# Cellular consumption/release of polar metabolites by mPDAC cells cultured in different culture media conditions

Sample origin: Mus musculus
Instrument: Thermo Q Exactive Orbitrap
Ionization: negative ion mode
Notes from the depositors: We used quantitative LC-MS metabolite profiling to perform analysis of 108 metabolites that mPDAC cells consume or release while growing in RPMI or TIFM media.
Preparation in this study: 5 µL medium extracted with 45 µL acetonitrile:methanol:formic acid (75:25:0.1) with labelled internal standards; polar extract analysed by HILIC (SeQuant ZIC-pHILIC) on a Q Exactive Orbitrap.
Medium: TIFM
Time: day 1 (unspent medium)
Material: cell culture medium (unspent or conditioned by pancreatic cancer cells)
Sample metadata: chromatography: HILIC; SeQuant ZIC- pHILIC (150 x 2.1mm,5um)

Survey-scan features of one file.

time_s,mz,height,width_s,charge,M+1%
12,100.986,4.6e5,11,-,-
13,96.971,5.8e5,7,-,-
23,104.000,7.6e5,18,-,-
29,94.981,4.7e6,21,-,-
30,96.971,6.0e5,18,-,-
37,96.971,5.8e5,6,-,-
44,116.929,9.0e5,17,-,-
44,96.971,5.7e5,7,-,-
47,94.981,4.6e6,17,-,-
52,96.971,5.5e5,6,-,-
59,100.986,4.8e5,32,-,-
60,104.000,8.8e5,41,-,-
61,116.929,8.0e5,13,-,-
69,94.981,4.8e6,15,-,-
69,104.000,9.1e5,5,-,-
72,94.981,4.4e6,7,-,-
72,96.971,5.5e5,10,-,-
79,100.986,4.7e5,9,-,-
80,104.000,9.1e5,13,-,-
81,116.929,7.9e5,11,-,-
85,100.986,4.4e5,4,-,-
88,116.929,7.1e5,7,-,-
93,100.986,4.7e5,10,-,-
98,96.971,5.5e5,10,-,-
99,100.986,4.4e5,17,-,-
102,104.000,1.0e6,24,-,-
102,116.929,8.2e5,13,-,-
104,94.981,4.9e6,69,1,0
110,882.683,6.4e5,16,-,-
110,798.642,6.3e5,18,-,-
110,888.729,4.1e5,20,-,-
111,473.286,1.1e6,13,1,32
111,884.699,1.1e6,17,1,30
111,777.640,9.1e5,16,-,-
111,489.281,7.6e5,13,1,36
111,655.428,5.4e5,10,1,58
111,698.303,4.7e5,14,-,-
111,783.686,4.0e5,19,-,-
111,781.670,3.2e5,20,1,28
112,239.061,6.2e5,19,-,-
